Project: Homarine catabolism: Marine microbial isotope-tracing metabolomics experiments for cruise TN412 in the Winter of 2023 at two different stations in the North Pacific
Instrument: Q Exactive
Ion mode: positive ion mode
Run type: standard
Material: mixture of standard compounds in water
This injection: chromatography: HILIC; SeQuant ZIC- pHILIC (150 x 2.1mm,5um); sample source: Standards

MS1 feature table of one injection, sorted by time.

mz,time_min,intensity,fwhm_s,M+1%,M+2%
94.546,18.58,1.3e5,23,-,-
270.012,18.58,5.1e4,12,-,-
397.972,18.58,2.9e4,11,-,-
91.030,18.58,2.8e4,26,-,-
213.972,18.60,3.0e4,128,-,-
99.532,18.63,7.7e4,70,-,-
124.051,18.63,3.2e4,12,-,-
301.952,18.63,2.6e4,8,-,-
324.077,18.64,3.1e4,50,-,-
114.956,18.66,1.7e5,272,-,-
85.077,18.66,7.4e4,8,-,-
100.113,18.66,5.6e4,196,-,-
517.891,18.66,2.7e4,38,-,-
95.050,18.69,2.3e5,10,-,-
83.038,18.69,6.9e4,25,-,-
115.964,18.69,2.9e4,12,-,-
71.030,18.70,2.6e4,24,-,-
218.003,18.72,4.2e4,76,-,-
502.915,18.72,3.1e4,128,-,-
116.953,18.74,3.0e4,85,-,-
113.109,18.75,5.4e4,48,-,-
497.919,18.75,3.4e4,45,-,-
101.028,18.77,4.1e4,6,-,-
416.979,18.78,2.6e4,38,-,-
62.061,18.80,2.0e5,16,-,-
232.984,18.81,6.2e4,18,-,-
77.039,18.81,5.5e4,15,-,-
415.982,18.81,3.0e4,101,-,-
83.018,18.83,5.8e4,40,-,-
253.952,18.86,3.4e4,26,-,-
517.891,18.86,3.3e4,6,-,-
124.004,18.86,2.9e4,17,-,-
102.034,18.87,9.2e4,74,-,-
94.547,18.91,7.0e4,15,-,-
116.017,18.92,6.5e4,52,-,-
647.884,18.92,3.4e4,35,-,-
192.138,18.94,2.8e4,8,-,-
223.096,18.95,4.1e4,48,-,-
95.050,18.97,2.3e5,17,-,-
62.061,18.97,2.1e5,38,-,-
124.051,18.97,2.6e4,21,-,-
83.536,18.98,7.7e4,24,-,-
198.009,18.98,5.8e4,59,-,-
344.929,19.08,9.6e4,12,-,-
262.888,19.08,4.2e4,12,-,-
448.952,19.09,6.3e4,10,-,-
360.906,19.09,4.9e4,12,-,-
441.913,19.09,4.3e4,13,-,-
259.937,19.09,2.9e4,15,-,-
303.902,19.11,1.9e5,13,16,17
274.959,19.11,1.1e5,11,-,-
77.039,19.11,6.1e4,15,-,-
325.884,19.11,3.1e4,11,-,-
234.185,19.11,2.6e4,42,-,-
94.546,19.14,1.0e5,23,-,-
91.055,19.14,8.7e4,148,-,-
321.913,19.14,5.5e4,11,-,-
320.929,19.14,5.4e4,11,-,-
319.880,19.14,3.5e4,14,-,-
61.048,19.15,3.0e4,70,-,-
60.045,19.17,2.1e5,77,-,-
140.004,19.20,2.5e5,7,-,-
142.996,19.20,2.9e4,104,-,-
101.026,19.23,1.7e5,5,-,-
95.546,19.26,2.6e4,24,-,-
118.123,19.28,2.7e4,103,-,-
185.026,19.29,2.8e4,29,-,-
603.894,19.32,2.7e4,16,-,-
94.546,19.35,1.3e5,24,-,-
72.081,19.35,6.9e4,27,-,-
64.016,19.35,2.7e4,13,-,-
140.004,19.39,2.7e5,33,-,-
113.109,19.39,4.5e4,22,-,-
83.018,19.40,5.3e4,20,-,-
124.051,19.45,2.8e4,6,-,-
77.039,19.46,7.1e4,15,-,-
647.884,19.48,2.9e4,122,-,-
102.022,19.51,2.4e5,15,-,-
95.050,19.51,2.3e5,26,-,-
124.004,19.51,2.6e4,7,-,-
75.056,19.53,2.7e5,23,-,-
77.039,19.53,5.5e4,15,-,-
124.051,19.54,2.6e4,5,-,-
497.919,19.56,2.7e4,15,-,-
95.050,19.59,2.3e5,8,-,-
603.894,19.60,2.6e4,21,-,-
414.981,19.62,5.8e4,195,-,-
94.546,19.68,1.2e5,19,-,-
60.065,19.70,7.2e4,61,-,-
165.064,19.70,3.0e4,6,-,-
367.094,19.71,8.2e4,45,-,-
60.058,19.77,2.6e4,33,-,-
99.041,19.77,2.6e4,154,-,-
337.899,19.79,2.6e4,18,-,-
95.050,19.80,2.7e5,11,-,-
152.128,19.80,2.9e4,9,-,-
502.915,19.82,2.9e4,58,-,-
79.019,19.83,3.7e4,8,-,-
279.001,19.83,2.7e4,84,-,-
99.532,19.93,7.9e4,53,-,-
